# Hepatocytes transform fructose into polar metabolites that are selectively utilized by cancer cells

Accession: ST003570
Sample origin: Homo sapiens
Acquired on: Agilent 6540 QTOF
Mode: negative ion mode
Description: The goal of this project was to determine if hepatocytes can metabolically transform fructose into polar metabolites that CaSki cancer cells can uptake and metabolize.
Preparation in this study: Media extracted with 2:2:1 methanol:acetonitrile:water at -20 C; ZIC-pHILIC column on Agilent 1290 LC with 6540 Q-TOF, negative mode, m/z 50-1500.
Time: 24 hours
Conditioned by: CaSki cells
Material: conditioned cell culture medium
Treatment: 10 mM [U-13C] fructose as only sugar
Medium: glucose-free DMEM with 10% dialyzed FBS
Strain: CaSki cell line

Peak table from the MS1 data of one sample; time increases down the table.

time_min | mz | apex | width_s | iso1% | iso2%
20.37 | 149.006 | 7.5e2 | 7 | - | -
20.37 | 1195.621 | 6.2e2 | 6 | - | -
20.37 | 944.368 | 6.1e2 | 5 | - | -
20.37 | 544.972 | 5.7e2 | 38 | - | -
20.39 | 250.945 | 1.1e3 | 26 | - | -
20.39 | 444.979 | 1.0e3 | 36 | - | -
20.39 | 258.917 | 9.4e2 | 30 | - | -
20.40 | 237.936 | 7.6e2 | 20 | - | -
20.42 | 151.000 | 1.4e3 | 21 | - | -
20.42 | 966.012 | 1.2e3 | 25 | - | -
20.42 | 1120.632 | 8.1e2 | 21 | - | -
20.42 | 116.953 | 8.1e2 | 6 | - | -
20.42 | 288.972 | 6.9e2 | 8 | - | -
20.42 | 732.087 | 6.9e2 | 9 | - | -
20.42 | 111.002 | 6.4e2 | 26 | - | -
20.42 | 838.393 | 6.1e2 | 7 | - | -
20.44 | 895.370 | 1.2e3 | 7 | - | -
20.44 | 981.994 | 8.9e2 | 6 | - | -
20.44 | 294.180 | 8.1e2 | 12 | - | -
20.44 | 95.984 | 7.5e2 | 11 | - | -
20.44 | 686.278 | 7.4e2 | 5 | - | -
20.44 | 1155.945 | 5.4e2 | 7 | - | -
20.45 | 338.910 | 1.2e3 | 5 | - | -
20.45 | 430.849 | 9.7e2 | 6 | - | -
20.45 | 873.713 | 7.2e2 | 26 | - | -
20.45 | 1191.278 | 6.9e2 | 27 | - | -
20.45 | 1001.685 | 5.9e2 | 20 | - | -
20.47 | 185.082 | 1.8e3 | 12 | - | -
20.47 | 59.002 | 7.7e2 | 12 | - | -
20.47 | 1177.947 | 7.2e2 | 38 | - | -
20.47 | 1163.626 | 5.5e2 | 10 | - | -
20.49 | 453.854 | 1.1e3 | 12 | - | -
20.49 | 1014.996 | 5.4e2 | 5 | - | -
20.50 | 368.387 | 1.8e3 | 8 | - | -
20.50 | 453.849 | 1.3e3 | 7 | - | -
20.50 | 979.353 | 1.1e3 | 47 | - | -
20.50 | 1036.994 | 7.8e2 | 9 | - | -
20.50 | 979.689 | 7.2e2 | 14 | - | -
20.50 | 966.351 | 6.9e2 | 30 | - | -
20.52 | 401.374 | 1.9e3 | 12 | - | -
20.52 | 719.273 | 8.2e2 | 30 | - | -
20.52 | 1004.668 | 5.9e2 | 32 | - | -
20.54 | 686.780 | 7.6e2 | 11 | - | -
20.55 | 96.983 | 1.3e3 | 38 | - | -
20.55 | 284.271 | 1.1e3 | 77 | - | -
20.55 | 218.926 | 7.7e2 | 13 | - | -
20.55 | 373.866 | 7.5e2 | 11 | - | -
20.55 | 1275.065 | 6.4e2 | 13 | - | -
20.57 | 186.976 | 9.6e2 | 16 | - | -
20.59 | 194.872 | 9.4e2 | 63 | - | -
20.59 | 338.914 | 7.7e2 | 12 | - | -
20.59 | 490.967 | 7.6e2 | 18 | - | -
20.60 | 123.972 | 1.8e3 | 22 | - | -
20.60 | 324.888 | 9.4e2 | 43 | - | -
20.60 | 131.972 | 8.1e2 | 23 | - | -
20.60 | 1222.605 | 6.4e2 | 13 | - | -
20.60 | 1085.655 | 5.8e2 | 8 | - | -
20.60 | 494.981 | 5.4e2 | 10 | - | -
20.62 | 230.983 | 1.2e3 | 46 | - | -
20.62 | 430.853 | 8.8e2 | 15 | - | -
20.62 | 1285.076 | 6.5e2 | 11 | - | -
20.64 | 931.011 | 7.7e2 | 6 | - | -
20.65 | 1213.269 | 7.1e2 | 9 | - | -
20.65 | 273.926 | 7.1e2 | 19 | - | -
20.65 | 149.002 | 6.9e2 | 5 | - | -
20.65 | 580.313 | 6.2e2 | 8 | - | -
20.67 | 96.987 | 1.1e3 | 9 | - | -
20.67 | 792.242 | 7.7e2 | 26 | - | -
20.67 | 845.726 | 6.6e2 | 8 | - | -
20.69 | 547.836 | 1.3e3 | 27 | - | -
20.69 | 739.768 | 8.6e2 | 17 | - | -
20.70 | 966.699 | 5.9e2 | 10 | - | -
20.72 | 860.709 | 7.3e2 | 15 | - | -
20.72 | 180.993 | 7.1e2 | 12 | - | -
20.72 | 792.755 | 6.8e2 | 12 | - | -
20.72 | 1205.594 | 6.0e2 | 8 | - | -
20.74 | 1085.316 | 8.5e2 | 68 | - | -
20.74 | 343.903 | 8.1e2 | 8 | - | -
20.74 | 163.994 | 6.9e2 | 16 | - | -
20.74 | 393.869 | 6.7e2 | 12 | - | -
20.74 | 288.972 | 6.3e2 | 13 | - | -
20.74 | 281.246 | 6.1e2 | 8 | - | -
20.74 | 1162.626 | 5.4e2 | 7 | - | -
20.75 | 461.900 | 6.2e2 | 15 | - | -
20.77 | 185.081 | 1.8e3 | 13 | - | -
20.77 | 508.846 | 1.3e3 | 5 | - | -
20.77 | 364.887 | 9.6e2 | 14 | - | -
20.77 | 1015.004 | 6.4e2 | 9 | - | -
20.77 | 135.948 | 6.1e2 | 8 | - | -
20.79 | 343.897 | 9.7e2 | 19 | - | -
20.79 | 580.315 | 8.8e2 | 8 | - | -
20.79 | 269.958 | 8.0e2 | 12 | - | -
20.79 | 536.821 | 7.5e2 | 9 | - | -
20.80 | 368.040 | 1.1e3 | 8 | - | -
20.80 | 485.867 | 5.9e2 | 7 | - | -
20.82 | 1177.939 | 8.2e2 | 17 | - | -
20.82 | 895.698 | 7.6e2 | 22 | - | -
20.82 | 330.909 | 7.3e2 | 7 | - | -
20.84 | 150.998 | 1.4e3 | 25 | - | -
20.84 | 338.912 | 7.6e2 | 20 | - | -
